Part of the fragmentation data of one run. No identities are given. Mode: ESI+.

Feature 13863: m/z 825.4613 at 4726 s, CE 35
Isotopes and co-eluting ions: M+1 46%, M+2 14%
255.219[12]
423.448[85]
424.520[59]
452.093[17]
469.368[12]
470.144[31]
581.448[96]
582.464[100]
600.313[25]
628.439[25]
644.816[17]
645.854[11]
737.183[17]
808.708[54]

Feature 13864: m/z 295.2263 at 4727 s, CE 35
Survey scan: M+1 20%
171.018[4]
243.257[3]
261.177[6]
279.168[100]

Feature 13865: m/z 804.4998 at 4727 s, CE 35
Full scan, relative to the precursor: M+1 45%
627.593[9]
628.522[30]
629.427[23]
646.371[19]
647.434[9]
668.508[60]
669.478[73]
686.303[12]
750.526[14]
751.407[13]
768.434[68]
769.513[58]
786.383[69]
787.427[100]

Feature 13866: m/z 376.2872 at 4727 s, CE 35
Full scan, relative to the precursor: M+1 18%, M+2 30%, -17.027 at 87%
175.108[4]
229.275[5]
241.281[4]
273.183[5]
281.195[4]
299.196[7]
304.256[6]
305.217[8]
307.962[4]
323.375[14]
326.968[11]
341.332[100]
358.293[33]
359.084[51]

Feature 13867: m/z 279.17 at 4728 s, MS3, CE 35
123.056[12]
136.906[8]
147.138[8]
149.127[8]
165.043[9]
169.025[7]
182.964[7]
187.069[8]
209.150[7]
221.185[10]
233.245[12]
237.162[12]
243.190[37]
261.224[100]

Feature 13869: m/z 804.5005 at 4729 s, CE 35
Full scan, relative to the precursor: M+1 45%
505.416[4]
545.401[6]
627.487[23]
628.512[29]
645.537[12]
646.298[11]
668.512[100]
686.277[7]
750.538[21]
767.750[9]
768.495[86]
785.920[18]
786.568[65]

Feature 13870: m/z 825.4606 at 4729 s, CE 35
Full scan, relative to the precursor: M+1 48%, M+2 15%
405.104[28]
423.429[83]
460.408[5]
469.206[25]
525.174[8]
581.334[100]
599.308[20]
611.440[6]
614.703[6]
627.174[12]
644.649[7]
705.677[6]
788.652[7]
807.743[13]

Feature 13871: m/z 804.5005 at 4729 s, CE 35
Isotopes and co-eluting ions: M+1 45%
545.920[6]
627.677[10]
628.498[21]
629.468[19]
646.564[18]
668.501[50]
669.556[92]
686.392[8]
750.406[11]
751.395[9]
768.270[23]
769.454[100]
786.528[44]
787.566[76]

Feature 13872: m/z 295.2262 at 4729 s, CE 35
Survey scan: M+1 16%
171.006[4]
239.148[4]
243.221[3]
261.167[5]
279.240[100]

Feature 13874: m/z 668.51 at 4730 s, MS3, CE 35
238.318[5]
300.273[5]
318.089[22]
336.144[18]
373.323[4]
374.286[74]
392.378[100]
399.447[4]
436.649[8]
491.657[10]
517.432[8]
554.468[6]
570.573[71]
650.443[25]

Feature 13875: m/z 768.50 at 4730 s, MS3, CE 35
351.280[3]
505.169[11]
627.422[100]
750.638[76]

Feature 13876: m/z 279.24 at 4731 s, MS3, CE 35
122.930[7]
131.079[4]
147.031[5]
149.181[13]
160.974[6]
163.093[4]
165.385[4]
175.086[5]
179.066[6]
221.166[16]
222.952[7]
237.167[5]
243.187[29]
261.223[100]

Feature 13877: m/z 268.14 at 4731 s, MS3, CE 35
212.034[100]
252.107[5]

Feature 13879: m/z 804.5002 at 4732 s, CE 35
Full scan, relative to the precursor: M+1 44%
545.458[4]
627.392[12]
628.358[29]
645.518[8]
646.321[14]
668.533[84]
686.254[8]
750.527[28]
768.406[84]
786.351[100]

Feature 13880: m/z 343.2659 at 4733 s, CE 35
307.248[5]
325.273[100]

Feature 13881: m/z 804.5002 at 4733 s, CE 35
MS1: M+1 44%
628.396[40]
629.467[29]
645.713[19]
646.384[16]
647.343[14]
668.460[74]
669.481[92]
687.332[10]
750.473[16]
751.428[34]
768.399[41]
769.445[100]
786.498[67]
787.387[98]

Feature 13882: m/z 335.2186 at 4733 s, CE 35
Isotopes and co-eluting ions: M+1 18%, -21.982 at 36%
157.084[10]
205.009[8]
215.085[10]
221.078[51]
223.223[10]
235.194[83]
247.041[27]
251.064[53]
285.924[15]
289.051[36]
291.115[18]
293.251[17]
317.252[100]
318.359[17]

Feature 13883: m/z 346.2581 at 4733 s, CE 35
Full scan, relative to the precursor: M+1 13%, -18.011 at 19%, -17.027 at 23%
149.123[10]
191.007[37]
199.246[6]
209.161[5]
227.253[6]
275.065[28]
293.195[44]
297.152[10]
299.863[7]
310.282[34]
311.161[34]
315.032[8]
328.228[100]
329.217[26]

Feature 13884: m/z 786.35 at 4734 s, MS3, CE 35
295.423[5]
351.382[8]
523.215[15]
626.409[4]
627.528[74]
628.497[4]
645.040[17]
645.651[63]
668.636[8]
725.237[4]
750.644[24]
768.492[100]

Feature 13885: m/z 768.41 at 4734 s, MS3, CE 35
505.583[11]
627.513[100]
670.752[6]
750.661[37]

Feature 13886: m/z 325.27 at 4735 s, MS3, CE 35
109.145[5]
142.814[5]
151.093[7]
155.054[8]
169.090[6]
171.026[4]
182.951[10]
185.029[6]
197.026[5]
211.165[10]
237.316[4]
247.235[34]
289.306[5]
307.322[100]

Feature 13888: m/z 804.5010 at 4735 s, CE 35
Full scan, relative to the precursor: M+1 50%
545.433[5]
627.446[12]
628.510[33]
645.631[12]
646.357[16]
668.538[81]
686.370[10]
750.512[20]
768.468[100]
786.369[96]

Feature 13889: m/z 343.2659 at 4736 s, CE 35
307.187[4]
325.239[100]

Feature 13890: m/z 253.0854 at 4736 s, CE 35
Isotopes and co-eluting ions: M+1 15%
136.910[5]
150.978[100]
152.077[12]
155.098[9]
169.156[7]
176.121[6]
183.164[7]
193.082[13]
207.049[22]
211.094[12]
217.244[17]
225.274[38]
235.219[78]
238.114[27]

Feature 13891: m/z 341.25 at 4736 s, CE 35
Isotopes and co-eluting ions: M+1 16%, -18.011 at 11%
135.026[4]
323.355[100]

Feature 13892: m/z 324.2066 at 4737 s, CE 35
268.153[100]

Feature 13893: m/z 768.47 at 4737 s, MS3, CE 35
505.345[13]
527.521[3]
587.989[6]
627.498[100]
670.854[4]
732.642[4]
750.122[6]
750.736[45]

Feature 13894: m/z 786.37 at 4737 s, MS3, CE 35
351.295[20]
505.504[8]
545.783[4]
625.556[5]
627.217[20]
627.956[20]
645.529[72]
750.665[48]
767.984[19]
768.655[100]

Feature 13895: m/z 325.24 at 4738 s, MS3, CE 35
142.878[4]
150.909[5]
169.065[8]
171.112[5]
182.973[6]
197.026[6]
219.218[4]
225.160[6]
229.137[6]
247.182[31]
251.176[5]
255.283[9]
283.298[4]
307.233[100]

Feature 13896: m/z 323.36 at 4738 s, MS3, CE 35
118.971[24]
121.030[10]
135.095[14]
156.919[27]
182.884[11]
197.343[16]
217.046[11]
240.081[11]
245.181[32]
247.410[34]
265.443[10]
281.565[12]
287.306[11]
305.352[100]

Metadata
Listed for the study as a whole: food metagenome, blank sample
Acquired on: LTQ-FT (Thermo Fisher Scientific)
Sample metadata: food: Tofu; organism: food metagenome
Project: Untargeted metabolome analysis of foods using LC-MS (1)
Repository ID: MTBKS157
